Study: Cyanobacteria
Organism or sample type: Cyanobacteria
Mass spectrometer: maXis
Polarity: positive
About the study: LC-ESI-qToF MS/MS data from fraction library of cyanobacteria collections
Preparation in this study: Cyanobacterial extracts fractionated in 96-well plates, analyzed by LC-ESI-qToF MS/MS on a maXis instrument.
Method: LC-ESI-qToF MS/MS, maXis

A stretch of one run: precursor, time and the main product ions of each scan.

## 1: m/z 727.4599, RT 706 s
122.161[414]
217.220[406]
252.121[390]
305.329[523]
357.313[453]
359.404[484]
383.362[406]
400.333[429]
559.678[593]
655.848[398]
657.715[468]
665.838[406]
685.795[999]
686.804[437]
723.880[827]
725.835[539]
725.874[851]
725.916[468]

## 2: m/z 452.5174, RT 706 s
125.159[642]
175.199[624]
187.133[767]
199.192[856]
230.180[999]
271.095[678]
287.222[696]
326.250[713]
365.348[963]
371.352[660]
383.295[856]
385.374[767]
386.377[713]
393.470[963]
413.482[535]
449.525[624]
450.467[642]
450.700[642]

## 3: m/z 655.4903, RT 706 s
122.163[421]
129.123[363]
159.050[446]
161.141[363]
195.167[371]
233.097[363]
380.114[363]
399.464[380]
510.824[429]
523.260[396]
555.536[495]
567.193[371]
620.736[388]
635.711[388]
652.743[438]
653.731[999]
653.776[462]
653.785[528]

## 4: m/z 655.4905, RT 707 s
122.159[643]
131.157[335]
136.180[356]
177.218[412]
187.230[503]
206.238[335]
227.070[587]
325.382[573]
326.387[461]
407.496[335]
431.129[447]
591.747[356]
592.750[370]
609.768[391]
652.752[573]
652.848[440]
653.766[999]
653.821[986]

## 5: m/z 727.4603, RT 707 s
161.191[345]
198.234[304]
291.314[283]
311.308[268]
322.350[283]
335.379[299]
480.552[283]
622.739[288]
655.825[345]
656.826[551]
657.697[304]
658.836[474]
685.787[999]
686.792[355]
723.842[407]
723.908[309]
725.878[448]
725.936[361]

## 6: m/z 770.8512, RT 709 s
152.039[186]
170.180[182]
227.067[999]
349.377[215]
355.415[193]
363.114[357]
415.365[193]
423.468[200]
431.141[314]
499.162[379]
499.292[211]
518.689[182]
567.186[226]
635.198[314]
653.812[179]
703.233[230]
726.989[204]
767.929[321]

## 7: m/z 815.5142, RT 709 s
135.074[343]
155.156[343]
159.045[428]
195.165[393]
203.251[364]
227.064[999]
271.119[371]
448.135[442]
495.382[407]
516.154[357]
540.537[350]
545.732[371]
677.884[449]
811.965[500]
812.964[556]
813.132[407]
813.175[385]
813.980[592]

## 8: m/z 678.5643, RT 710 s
227.065[739]
253.194[380]
334.371[380]
335.398[352]
359.444[774]
379.102[352]
475.181[464]
494.820[373]
547.677[823]
593.630[366]
599.864[359]
610.833[366]
611.822[345]
616.841[394]
631.740[373]
675.804[422]
675.856[999]
676.878[542]

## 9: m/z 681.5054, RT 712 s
108.023[526]
227.069[608]
257.282[546]
314.282[546]
343.404[999]
375.457[587]
380.129[598]
421.459[546]
613.656[979]
614.650[680]
615.799[690]
617.835[659]
663.796[546]
666.843[526]
677.773[639]
678.817[721]
679.645[598]
679.818[999]

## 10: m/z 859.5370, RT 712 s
103.123[470]
105.124[337]
159.051[364]
173.174[324]
207.243[304]
217.040[357]
227.067[999]
373.318[324]
381.433[351]
407.303[304]
431.155[397]
441.523[655]
466.437[344]
493.519[304]
494.824[410]
567.124[318]
855.981[410]
856.082[357]

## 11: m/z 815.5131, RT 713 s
121.130[453]
122.161[444]
133.053[427]
227.072[999]
248.261[444]
494.820[555]
537.532[512]
567.171[530]
587.679[418]
621.854[461]
677.886[555]
681.863[641]
684.781[461]
713.827[453]
795.983[487]
813.003[965]
813.911[598]
813.974[538]

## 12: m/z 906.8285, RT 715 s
227.069[464]
266.103[162]
494.822[306]
537.503[424]
538.508[308]
539.523[335]
555.527[268]
556.527[274]
581.508[413]
582.520[158]
587.563[249]
613.553[255]
631.583[999]
632.588[518]
703.229[185]
904.048[225]
905.036[164]
905.060[323]

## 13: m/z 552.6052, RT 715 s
142.129[127]
155.144[100]
156.152[107]
189.237[103]
244.080[120]
279.100[112]
297.341[174]
303.312[174]
329.208[100]
482.526[170]
501.381[123]
510.692[138]
519.062[114]
519.588[109]
519.627[123]
520.854[120]
550.866[227]
550.914[999]

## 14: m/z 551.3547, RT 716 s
127.102[671]
163.194[579]
215.256[789]
227.065[592]
257.324[723]
266.100[894]
273.236[579]
284.241[605]
448.492[579]
482.426[644]
482.512[855]
483.509[894]
492.790[592]
508.801[999]
548.594[868]
548.881[697]
549.593[723]
549.808[592]

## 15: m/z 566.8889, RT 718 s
130.058[151]
159.047[518]
199.211[107]
205.185[98]
227.069[999]
287.255[116]
295.089[177]
317.391[102]
363.116[716]
364.249[100]
431.135[620]
463.524[142]
493.810[109]
526.734[109]
533.135[105]
563.845[118]
564.716[105]
564.892[107]

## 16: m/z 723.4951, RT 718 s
173.169[288]
227.070[368]
419.491[586]
494.819[353]
499.501[621]
500.508[313]
517.158[388]
611.689[368]
655.822[293]
657.846[323]
679.890[338]
685.792[999]
719.917[323]
720.189[288]
720.880[438]
721.198[288]
721.856[472]
721.908[472]

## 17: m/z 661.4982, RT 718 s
162.188[69]
163.163[67]
209.178[68]
255.262[78]
266.101[67]
291.307[71]
427.508[67]
505.466[74]
525.564[79]
597.759[72]
621.776[67]
639.192[85]
658.811[113]
658.849[79]
659.680[71]
659.749[78]
659.827[999]
659.910[96]

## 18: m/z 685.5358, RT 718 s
108.137[92]
127.117[92]
227.069[161]
230.233[100]
257.254[109]
341.203[123]
349.379[153]
363.408[112]
556.736[91]
597.761[303]
598.813[112]
615.819[108]
681.854[140]
682.865[215]
682.919[106]
683.785[999]
683.858[214]
683.988[122]

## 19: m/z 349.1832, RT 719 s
188.961[924]
347.348[999]

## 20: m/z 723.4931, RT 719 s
147.056[165]
227.072[344]
312.362[154]
343.401[221]
419.495[507]
443.389[162]
448.143[255]
467.565[168]
499.501[999]
500.506[154]
611.684[504]
612.696[300]
655.826[221]
656.827[263]
685.789[213]
720.850[308]
721.860[210]
721.901[361]

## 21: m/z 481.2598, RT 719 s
195.245[422]
199.256[431]
227.073[396]
230.279[353]
327.369[310]
329.287[405]
343.313[336]
413.206[353]
439.367[327]
441.476[345]
441.535[999]
442.523[439]
445.059[405]
479.240[327]
479.458[310]
479.507[319]
479.543[370]
479.741[310]

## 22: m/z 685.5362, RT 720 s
130.110[88]
137.139[76]
235.277[83]
236.252[75]
349.379[220]
405.431[167]
465.755[81]
486.541[111]
556.732[95]
597.763[373]
598.761[157]
617.802[104]
654.714[76]
662.744[78]
667.865[92]
683.787[999]
683.872[190]
683.935[81]

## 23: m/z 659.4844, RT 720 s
185.163[118]
227.069[139]
249.241[109]
305.329[100]
391.446[129]
397.470[95]
466.468[113]
525.568[152]
571.689[96]
581.784[96]
589.789[100]
595.687[116]
596.783[116]
655.830[172]
656.834[999]
657.703[575]
657.763[141]
657.830[618]

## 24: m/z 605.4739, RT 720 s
122.052[123]
130.053[146]
159.047[151]
165.017[133]
173.169[162]
241.255[128]
260.061[123]
265.287[138]
281.195[128]
355.262[136]
402.143[417]
438.474[138]
448.129[125]
569.118[175]
570.795[128]
578.515[136]
603.695[999]
603.800[216]

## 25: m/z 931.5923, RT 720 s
227.070[213]
431.131[324]
494.818[302]
495.823[279]
521.518[288]
547.519[235]
551.547[523]
552.552[551]
553.566[282]
565.572[805]
566.577[999]
567.578[412]
581.574[210]
593.587[310]
606.557[221]
607.571[299]
653.631[545]
654.641[232]

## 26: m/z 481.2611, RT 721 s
177.204[268]
189.180[289]
227.076[374]
235.256[226]
258.315[279]
288.714[252]
326.394[258]
327.372[421]
345.411[247]
368.328[221]
391.419[226]
410.479[216]
427.401[200]
437.466[221]
441.525[999]
478.552[205]
478.723[252]
478.781[442]

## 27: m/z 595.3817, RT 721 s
156.150[500]
200.209[456]
217.199[430]
227.067[585]
243.250[534]
255.202[422]
277.284[448]
363.116[938]
373.432[465]
510.540[396]
525.564[999]
526.556[491]
526.711[422]
553.735[500]
562.660[456]
592.797[611]
593.657[577]
593.719[964]

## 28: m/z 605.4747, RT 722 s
115.098[167]
215.238[143]
266.100[372]
295.901[153]
337.097[277]
363.121[221]
385.476[137]
402.145[250]
431.134[194]
445.656[143]
470.172[151]
548.004[137]
574.153[153]
602.672[151]
602.797[253]
603.701[999]
603.765[536]
603.807[372]

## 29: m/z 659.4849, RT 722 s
107.140[181]
122.163[282]
185.231[177]
211.202[185]
221.257[214]
227.071[181]
263.200[197]
337.292[226]
435.439[205]
470.540[181]
487.669[193]
489.583[185]
561.448[246]
596.806[214]
655.835[338]
656.838[508]
657.712[830]
657.844[999]

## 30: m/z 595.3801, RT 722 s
108.023[393]
133.170[362]
287.294[362]
326.977[362]
363.117[590]
373.424[747]
431.132[432]
461.162[378]
461.427[362]
494.337[362]
525.558[999]
526.550[621]
553.744[409]
554.739[495]
592.709[401]
592.767[472]
593.721[378]
593.815[448]
